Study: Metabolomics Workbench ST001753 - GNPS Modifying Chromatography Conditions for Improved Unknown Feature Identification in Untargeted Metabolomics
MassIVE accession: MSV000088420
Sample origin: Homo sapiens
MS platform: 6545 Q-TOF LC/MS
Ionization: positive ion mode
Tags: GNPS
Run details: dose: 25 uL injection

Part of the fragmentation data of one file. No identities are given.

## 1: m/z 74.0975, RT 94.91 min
<pre>
74.096;23.1
46.066;100.0
45.058;5.9
44.050;30.7
</pre>

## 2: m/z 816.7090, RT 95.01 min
<pre>
816.704;35.7
185.077;12.8
184.073;100.0
</pre>

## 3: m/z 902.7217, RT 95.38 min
<pre>
867.702;9.8
613.480;4.7
611.464;4.3
587.468;7.5
573.484;9.0
531.405;4.0
505.387;6.4
491.371;6.5
277.216;4.9
184.073;100.0
</pre>

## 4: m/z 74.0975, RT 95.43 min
<pre>
74.096;29.2
46.066;100.0
45.058;4.5
44.050;38.6
</pre>

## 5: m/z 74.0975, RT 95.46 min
<pre>
74.096;16.2
46.066;100.0
45.058;4.9
44.050;22.5
</pre>

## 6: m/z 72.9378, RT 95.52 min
<pre>
72.937;83.9
55.934;100.0
45.034;21.8
44.012;3.9
</pre>

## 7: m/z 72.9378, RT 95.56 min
<pre>
72.937;100.0
55.934;88.5
45.034;22.8
43.018;6.4
41.040;4.4
</pre>

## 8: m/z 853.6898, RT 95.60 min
<pre>
853.685;100.0
185.076;9.8
184.073;91.6
</pre>

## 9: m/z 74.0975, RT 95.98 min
<pre>
74.097;19.0
46.066;100.0
45.058;3.5
44.050;30.8
</pre>

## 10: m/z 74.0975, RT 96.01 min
<pre>
74.097;24.1
46.066;100.0
44.050;26.1
</pre>

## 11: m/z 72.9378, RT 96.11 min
<pre>
72.937;100.0
55.935;68.1
45.034;10.7
43.018;4.9
41.039;7.9
</pre>

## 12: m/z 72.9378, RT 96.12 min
<pre>
72.937;91.6
70.064;6.1
56.962;8.2
55.934;100.0
55.054;7.7
45.034;38.3
44.998;5.6
44.050;14.3
43.019;7.5
41.038;16.5
</pre>

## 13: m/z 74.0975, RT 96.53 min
<pre>
74.097;21.0
46.066;100.0
45.058;3.7
44.050;38.1
</pre>

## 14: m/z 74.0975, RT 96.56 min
<pre>
74.097;21.0
46.066;100.0
45.058;4.5
44.050;33.4
</pre>

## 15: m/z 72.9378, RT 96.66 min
<pre>
72.937;100.0
57.057;2.4
56.050;5.3
55.935;62.4
45.034;20.5
44.998;3.9
44.049;10.5
42.033;12.1
</pre>

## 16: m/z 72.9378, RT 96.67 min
<pre>
72.937;100.0
58.061;3.1
55.934;90.6
45.034;23.7
43.018;9.4
41.038;5.3
</pre>

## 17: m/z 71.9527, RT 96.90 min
<pre>
71.952;100.0
70.066;6.7
57.058;13.4
55.957;22.4
55.935;3.9
44.049;25.0
43.055;4.5
42.034;15.1
40.031;9.4
</pre>

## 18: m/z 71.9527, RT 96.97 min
<pre>
71.952;100.0
57.057;6.8
56.049;1.8
55.957;18.9
44.050;8.5
43.054;15.6
42.231;1.5
42.034;19.8
40.074;2.1
</pre>

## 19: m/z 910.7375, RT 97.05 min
<pre>
876.713;18.9
875.709;100.0
857.702;5.5
621.484;4.7
599.500;11.1
597.484;7.0
595.471;27.0
593.460;9.8
573.481;6.4
259.203;9.6
241.196;5.6
161.130;4.2
81.070;4.4
46.065;6.6
</pre>

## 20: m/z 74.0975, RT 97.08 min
<pre>
74.096;14.9
46.066;100.0
45.058;6.2
44.050;26.6
</pre>

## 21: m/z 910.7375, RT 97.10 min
<pre>
876.714;26.6
875.709;100.0
630.483;4.2
599.501;14.6
597.485;7.6
595.469;28.6
593.454;6.0
575.500;6.4
573.487;6.5
335.260;4.3
285.217;4.8
261.221;3.8
259.202;10.6
241.195;5.0
</pre>

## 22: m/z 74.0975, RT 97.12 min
<pre>
74.097;18.1
46.066;100.0
45.058;4.7
44.050;31.3
</pre>

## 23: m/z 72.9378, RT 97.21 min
<pre>
72.937;100.0
57.033;1.9
55.935;52.3
46.066;3.1
45.033;13.8
43.019;3.3
42.034;2.9
41.040;3.4
</pre>

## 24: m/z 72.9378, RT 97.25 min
<pre>
72.937;77.7
56.049;4.1
55.934;100.0
45.033;13.5
43.018;9.8
</pre>

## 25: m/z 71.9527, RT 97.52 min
<pre>
71.952;100.0
57.058;21.9
56.050;2.2
55.957;15.1
44.050;53.6
43.952;1.7
42.033;15.4
</pre>

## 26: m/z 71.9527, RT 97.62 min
<pre>
71.952;100.0
57.058;3.2
56.050;4.6
55.957;13.2
55.933;2.1
44.051;27.1
42.235;1.3
42.035;5.3
41.040;4.8
</pre>

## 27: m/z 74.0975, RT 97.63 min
<pre>
74.096;29.2
46.066;100.0
45.057;3.0
44.050;30.6
</pre>

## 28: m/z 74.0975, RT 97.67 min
<pre>
74.097;11.8
46.066;100.0
45.058;4.6
44.050;23.6
</pre>

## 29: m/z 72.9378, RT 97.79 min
<pre>
72.937;100.0
55.934;53.0
53.038;2.4
45.034;14.5
44.049;5.9
43.055;4.4
43.018;5.4
41.038;9.6
</pre>

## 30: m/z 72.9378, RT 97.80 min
<pre>
72.937;100.0
55.935;85.1
45.034;16.3
43.018;4.2
</pre>

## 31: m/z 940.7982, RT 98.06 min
<pre>
940.789;17.7
878.724;3.1
877.722;8.1
46.066;100.0
</pre>

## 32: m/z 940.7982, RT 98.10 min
<pre>
940.790;16.9
877.724;7.9
597.484;4.3
46.066;100.0
</pre>

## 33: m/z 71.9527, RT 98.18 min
<pre>
71.952;100.0
57.057;11.4
56.963;1.9
55.957;13.4
55.935;9.2
45.034;7.7
44.050;48.5
43.056;4.4
42.034;19.3
</pre>

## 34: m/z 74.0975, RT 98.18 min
<pre>
74.097;31.6
46.066;100.0
45.058;6.1
44.050;42.3
</pre>

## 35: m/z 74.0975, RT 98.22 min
<pre>
74.096;14.3
46.066;100.0
44.050;23.0
</pre>

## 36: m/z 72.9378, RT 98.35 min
<pre>
72.937;100.0
56.025;5.0
55.934;65.9
45.034;13.7
44.014;2.1
43.017;2.9
42.034;7.8
</pre>

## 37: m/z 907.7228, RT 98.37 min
<pre>
872.741;27.0
625.514;34.9
615.494;30.1
603.538;32.0
578.519;21.9
577.513;17.1
333.201;23.1
277.219;15.1
185.076;65.3
184.072;100.0
95.084;22.2
46.065;20.3
</pre>

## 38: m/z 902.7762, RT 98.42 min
<pre>
631.494;3.8
630.481;8.5
629.476;39.9
606.480;5.0
605.476;35.2
604.536;13.8
603.534;100.0
576.508;3.9
575.501;28.4
293.210;12.1
265.252;3.9
</pre>

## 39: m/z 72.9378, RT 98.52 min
<pre>
72.937;96.9
58.053;4.0
56.049;4.0
55.934;100.0
45.034;12.8
41.040;6.7
</pre>

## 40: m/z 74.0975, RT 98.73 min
<pre>
74.096;15.4
46.065;100.0
44.050;29.9
</pre>

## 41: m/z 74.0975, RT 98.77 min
<pre>
74.097;28.6
46.066;100.0
45.057;5.4
44.050;34.0
</pre>

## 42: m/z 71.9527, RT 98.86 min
<pre>
71.952;100.0
57.280;1.8
57.147;1.7
57.058;14.5
56.048;1.7
55.955;8.3
55.934;14.7
44.050;39.6
42.035;27.7
40.405;3.3
40.098;1.5
</pre>

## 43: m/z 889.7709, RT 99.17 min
<pre>
855.735;11.6
854.729;100.0
836.717;4.6
600.504;10.4
599.501;5.2
598.489;16.2
597.486;6.1
576.507;14.6
575.501;7.1
574.488;9.7
572.475;5.5
262.225;9.6
261.221;19.7
243.209;4.2
</pre>

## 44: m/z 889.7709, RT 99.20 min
<pre>
855.731;12.3
854.729;100.0
600.504;6.9
599.499;4.4
598.490;17.0
597.486;6.2
576.505;12.8
575.504;6.2
574.489;8.8
573.489;4.5
572.476;6.0
262.224;6.9
261.220;15.8
243.212;4.4
</pre>

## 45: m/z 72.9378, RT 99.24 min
<pre>
72.937;100.0
57.057;2.4
55.935;72.0
45.034;11.7
44.013;2.7
</pre>

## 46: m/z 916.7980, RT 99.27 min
<pre>
916.796;14.5
853.727;7.6
46.066;100.0
</pre>

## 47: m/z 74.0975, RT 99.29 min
<pre>
74.097;22.5
46.066;100.0
45.057;7.2
44.050;36.2
</pre>

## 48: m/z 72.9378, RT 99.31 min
<pre>
72.937;85.1
58.065;3.9
55.934;100.0
45.034;12.0
43.018;9.4
41.039;10.7
</pre>

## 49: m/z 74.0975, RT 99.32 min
<pre>
74.096;22.5
46.065;100.0
45.057;3.6
44.050;29.1
</pre>

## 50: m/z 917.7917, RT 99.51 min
<pre>
917.792;19.8
854.727;7.3
47.068;3.5
46.066;100.0
</pre>

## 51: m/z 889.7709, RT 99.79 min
<pre>
855.738;11.4
854.728;100.0
836.717;8.6
600.503;5.0
598.491;20.0
597.488;7.6
578.518;4.7
576.505;17.4
575.497;8.6
574.491;9.0
573.482;4.9
262.223;6.3
261.221;9.2
259.204;6.7
</pre>

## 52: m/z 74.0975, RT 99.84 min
<pre>
74.096;21.0
46.066;100.0
45.058;4.3
44.050;22.8
</pre>

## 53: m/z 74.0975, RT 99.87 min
<pre>
74.097;21.6
46.066;100.0
45.058;3.2
44.050;28.4
</pre>

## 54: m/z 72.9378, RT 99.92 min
<pre>
72.937;100.0
55.935;91.6
45.034;11.2
44.050;5.8
43.018;7.5
41.039;4.2
</pre>

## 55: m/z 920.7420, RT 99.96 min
<pre>
920.737;100.0
793.456;0.6
</pre>

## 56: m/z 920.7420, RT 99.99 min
<pre>
920.737;100.0
640.498;0.5
637.473;0.6
419.362;0.5
123.117;1.3
</pre>

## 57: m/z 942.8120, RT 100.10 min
<pre>
942.805;24.1
879.743;10.3
597.485;3.3
46.066;100.0
</pre>

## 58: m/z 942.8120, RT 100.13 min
<pre>
942.809;21.5
879.740;9.5
261.220;3.8
46.066;100.0
</pre>

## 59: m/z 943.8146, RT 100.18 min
<pre>
943.806;23.1
880.742;7.8
46.066;100.0
</pre>

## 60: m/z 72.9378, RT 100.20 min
<pre>
72.937;100.0
55.935;92.5
45.033;19.7
44.996;3.9
43.019;4.9
</pre>

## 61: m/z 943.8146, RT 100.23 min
<pre>
943.805;25.7
880.743;12.4
74.096;3.4
47.068;5.3
46.066;100.0
</pre>

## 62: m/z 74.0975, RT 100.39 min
<pre>
74.096;15.1
46.066;100.0
45.058;4.8
44.050;29.6
</pre>

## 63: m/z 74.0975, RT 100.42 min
<pre>
74.096;20.3
46.066;100.0
45.057;6.6
44.050;21.0
</pre>

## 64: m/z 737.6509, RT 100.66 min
<pre>
737.642;12.7
550.491;5.5
548.474;18.8
547.471;5.1
521.450;7.4
520.443;100.0
519.441;32.7
492.411;31.6
491.408;10.2
441.384;6.2
440.381;70.6
439.376;50.6
438.364;7.3
95.086;7.4
</pre>

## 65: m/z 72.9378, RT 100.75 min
<pre>
72.937;85.7
56.049;3.9
55.935;100.0
45.034;27.8
44.014;3.5
</pre>

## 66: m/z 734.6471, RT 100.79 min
<pre>
369.351;20.0
46.066;100.0
</pre>

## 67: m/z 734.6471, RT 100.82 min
<pre>
369.351;23.5
46.066;100.0
</pre>

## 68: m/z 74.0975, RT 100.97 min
<pre>
74.097;17.9
46.066;100.0
45.058;3.8
44.050;33.3
</pre>

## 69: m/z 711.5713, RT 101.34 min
<pre>
711.568;100.0
370.353;1.9
369.350;1.8
344.225;0.9
343.224;9.9
325.213;1.5
47.069;0.8
46.066;23.5
</pre>

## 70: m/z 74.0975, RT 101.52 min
<pre>
74.097;20.7
46.066;100.0
45.059;3.0
44.050;31.2
</pre>

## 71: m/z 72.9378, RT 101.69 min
<pre>
72.937;100.0
58.041;3.2
55.935;88.3
45.034;13.8
44.997;5.5
43.018;3.4
42.035;4.1
</pre>

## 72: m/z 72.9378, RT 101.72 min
<pre>
72.937;100.0
58.063;2.1
55.935;60.5
45.033;10.6
44.051;3.6
43.018;5.9
41.038;2.8
</pre>

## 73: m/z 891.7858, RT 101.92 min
<pre>
857.745;10.7
856.745;100.0
838.734;9.9
600.505;45.8
599.502;18.5
578.520;28.3
577.516;17.5
575.499;6.0
574.490;33.2
573.488;19.7
262.225;21.2
261.220;58.5
244.213;4.9
243.209;9.9
</pre>

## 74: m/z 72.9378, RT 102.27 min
<pre>
72.937;100.0
58.065;3.4
56.050;2.9
55.934;68.5
45.034;11.7
41.039;2.3
</pre>

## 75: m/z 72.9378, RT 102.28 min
<pre>
72.937;86.9
55.934;100.0
45.034;19.0
43.018;9.2
42.034;10.5
</pre>

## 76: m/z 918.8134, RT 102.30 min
<pre>
918.804;20.6
883.759;5.8
855.744;8.1
601.514;3.4
599.498;4.3
577.516;3.8
573.482;4.0
46.066;100.0
</pre>

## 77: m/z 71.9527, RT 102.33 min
<pre>
71.952;100.0
70.066;7.5
56.049;13.0
55.958;13.4
55.933;5.9
53.041;10.8
44.050;12.2
42.035;7.4
40.054;1.1
</pre>

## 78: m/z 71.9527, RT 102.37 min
<pre>
71.951;100.0
57.056;12.5
56.049;8.2
55.958;8.4
55.935;6.1
55.052;2.2
55.041;4.0
44.050;29.2
</pre>

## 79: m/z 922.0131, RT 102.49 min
<pre>
922.007;100.0
639.489;0.8
319.223;0.8
</pre>

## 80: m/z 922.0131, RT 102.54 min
<pre>
922.007;100.0
789.988;0.7
639.487;0.8
46.066;0.6
</pre>

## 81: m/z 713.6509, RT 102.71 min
<pre>
524.475;12.5
523.471;5.4
497.447;4.6
496.444;100.0
495.438;29.7
468.412;36.7
467.409;16.5
441.388;3.9
440.381;57.1
439.377;39.6
95.085;4.4
</pre>

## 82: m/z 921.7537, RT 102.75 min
<pre>
921.750;100.0
789.979;0.6
301.209;0.7
46.066;0.7
</pre>

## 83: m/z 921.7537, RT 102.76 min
<pre>
921.749;100.0
639.490;1.0
</pre>

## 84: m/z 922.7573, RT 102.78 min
<pre>
922.752;100.0
640.495;1.0
320.228;1.0
</pre>

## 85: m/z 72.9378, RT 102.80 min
<pre>
72.937;76.8
55.935;100.0
54.947;3.4
45.034;22.6
43.018;4.7
43.001;5.2
41.039;4.9
</pre>

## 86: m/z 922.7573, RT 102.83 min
<pre>
922.754;100.0
789.979;0.6
699.781;0.6
640.491;1.0
639.493;0.6
319.225;1.0
46.065;0.7
</pre>

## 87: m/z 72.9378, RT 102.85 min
<pre>
72.937;100.0
55.934;94.7
45.034;22.8
</pre>

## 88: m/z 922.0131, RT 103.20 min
<pre>
922.009;100.0
639.486;1.6
319.224;0.9
229.920;0.6
46.065;1.0
</pre>

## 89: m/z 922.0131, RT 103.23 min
<pre>
922.009;100.0
639.498;1.7
46.066;0.5
</pre>

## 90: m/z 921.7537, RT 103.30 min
<pre>
922.008;100.0
921.748;84.4
</pre>

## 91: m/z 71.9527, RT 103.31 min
<pre>
71.952;100.0
70.065;18.2
57.058;2.8
56.235;1.1
56.050;8.2
55.957;20.5
55.933;3.1
45.047;4.1
44.130;3.9
44.050;25.6
</pre>
